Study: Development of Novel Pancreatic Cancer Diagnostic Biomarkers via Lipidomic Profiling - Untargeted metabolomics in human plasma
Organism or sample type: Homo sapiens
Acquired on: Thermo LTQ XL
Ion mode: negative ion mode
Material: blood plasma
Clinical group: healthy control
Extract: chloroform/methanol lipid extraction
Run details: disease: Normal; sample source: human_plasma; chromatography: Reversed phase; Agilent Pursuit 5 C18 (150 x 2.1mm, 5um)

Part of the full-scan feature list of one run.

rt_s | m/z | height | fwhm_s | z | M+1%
3 | 91.0 | 7.7e5 | 3 | - | -
13 | 91.0 | 6.5e5 | 8 | - | -
25 | 91.0 | 8.7e5 | 3 | - | -
28 | 91.0 | 7.8e5 | 4 | - | -
37 | 91.0 | 1.2e6 | 3 | - | -
38 | 157.0 | 4.4e4 | 6 | - | -
44 | 91.0 | 7.5e5 | 2 | - | -
51 | 91.0 | 8.1e5 | 12 | - | -
59 | 201.1 | 4.5e4 | 3 | - | -
63 | 197.8 | 3.9e5 | 3 | - | -
63 | 144.9 | 1.3e5 | 2 | - | -
63 | 160.8 | 5.4e5 | 3 | - | -
64 | 162.9 | 5.9e5 | 9 | - | -
65 | 150.9 | 1.7e6 | 4 | - | -
65 | 94.9 | 1.6e6 | 8 | - | -
65 | 152.9 | 1.6e6 | 4 | - | -
65 | 268.8 | 1.2e6 | 3 | - | -
65 | 210.8 | 9.5e5 | 5 | - | -
65 | 208.8 | 7.6e5 | 5 | - | -
65 | 266.8 | 7.6e5 | 3 | - | -
65 | 270.8 | 7.2e5 | 3 | - | -
65 | 154.9 | 5.1e5 | 3 | - | -
66 | 215.0 | 3.4e6 | 11 | - | -
66 | 92.9 | 1.3e6 | 8 | - | -
66 | 217.0 | 1.1e6 | 11 | - | -
67 | 91.0 | 1.1e6 | 7 | - | -
68 | 278.8 | 3.0e5 | 4 | - | -
69 | 160.9 | 5.8e5 | 8 | - | -
69 | 218.9 | 4.1e5 | 6 | - | -
69 | 220.9 | 3.7e5 | 6 | - | -
69 | 230.9 | 3.2e5 | 5 | - | -
70 | 228.9 | 4.6e5 | 9 | - | -
70 | 103.0 | 2.1e6 | 11 | - | -
70 | 105.0 | 6.6e5 | 11 | - | -
72 | 170.9 | 6.0e5 | 9 | - | -
72 | 296.9 | 2.6e5 | 2 | - | -
73 | 238.9 | 6.5e5 | 7 | - | -
73 | 129.0 | 2.4e5 | 4 | - | -
73 | 113.0 | 3.7e6 | 8 | - | -
73 | 179.1 | 1.8e6 | 11 | - | -
73 | 225.1 | 1.6e6 | 10 | - | -
73 | 181.0 | 8.2e5 | 5 | - | -
73 | 249.0 | 5.9e5 | 4 | - | -
73 | 306.9 | 3.3e5 | 4 | - | -
76 | 157.0 | 4.1e5 | 7 | - | -
76 | 269.1 | 3.6e5 | 11 | - | -
77 | 89.0 | 6.1e5 | 10 | - | -
77 | 147.0 | 4.1e5 | 6 | - | -
77 | 103.0 | 1.9e5 | 3 | - | -
79 | 270.8 | 2.2e5 | 3 | - | -
79 | 150.9 | 5.4e5 | 17 | - | -
79 | 152.9 | 5.2e5 | 17 | - | -
79 | 167.0 | 3.8e5 | 7 | - | -
79 | 210.8 | 2.9e5 | 13 | - | -
79 | 266.8 | 2.2e5 | 2 | - | -
80 | 154.9 | 1.5e5 | 3 | - | -
81 | 367.2 | 1.4e6 | 4 | 1 | 19
83 | 160.8 | 8.1e5 | 26 | - | -
83 | 197.8 | 6.7e5 | 22 | - | -
83 | 195.8 | 4.9e5 | 23 | - | -
83 | 199.8 | 3.1e5 | 23 | - | -
84 | 162.8 | 8.0e5 | 26 | - | -
84 | 171.1 | 3.4e5 | 5 | - | -
87 | 369.2 | 3.4e5 | 9 | - | -
88 | 164.8 | 2.6e5 | 24 | - | -
92 | 154.9 | 1.3e5 | 5 | - | -
96 | 242.2 | 3.8e5 | 7 | - | -
96 | 278.2 | 1.4e5 | 2 | - | -
101 | 411.2 | 9.7e5 | 16 | - | -
104 | 410.2 | 4.2e6 | 16 | - | -
104 | 412.2 | 1.3e6 | 16 | - | -
106 | 420.2 | 4.0e6 | 10 | 1 | 24
106 | 374.2 | 5.0e5 | 11 | - | -
106 | 413.2 | 2.9e5 | 13 | - | -
108 | 239.1 | 5.1e5 | 8 | - | -
114 | 199.8 | 1.9e5 | 26 | - | -
114 | 164.9 | 1.4e5 | 9 | - | -
114 | 154.9 | 1.3e5 | 9 | - | -
115 | 344.0 | 2.2e5 | 77 | - | -
123 | 329.2 | 1.5e6 | 9 | 1 | 18
124 | 293.2 | 3.6e6 | 9 | 1 | 18
124 | 236.1 | 1.9e5 | 9 | - | -
124 | 353.1 | 1.2e5 | 4 | - | -
124 | 239.1 | 4.8e5 | 10 | - | -
124 | 351.1 | 3.9e5 | 9 | - | -
125 | 191.1 | 3.3e5 | 8 | - | -
128 | 164.9 | 1.7e5 | 23 | - | -
128 | 154.9 | 1.4e5 | 24 | - | -
130 | 420.2 | 1.5e5 | 13 | - | -
137 | 219.8 | 1.5e5 | 20 | - | -
137 | 213.0 | 1.1e5 | 68 | - | -
138 | 221.8 | 1.0e5 | 17 | - | -
138 | 187.1 | 9.9e4 | 50 | - | -
141 | 91.0 | 6.9e5 | 4 | - | -
141 | 257.8 | 2.2e5 | 22 | - | -
141 | 255.8 | 2.0e5 | 22 | - | -
141 | 105.0 | 1.4e5 | 56 | - | -
148 | 267.1 | 3.0e5 | 7 | - | -
155 | 481.3 | 1.9e5 | 7 | - | -
158 | 141.0 | 7.9e4 | 28 | - | -
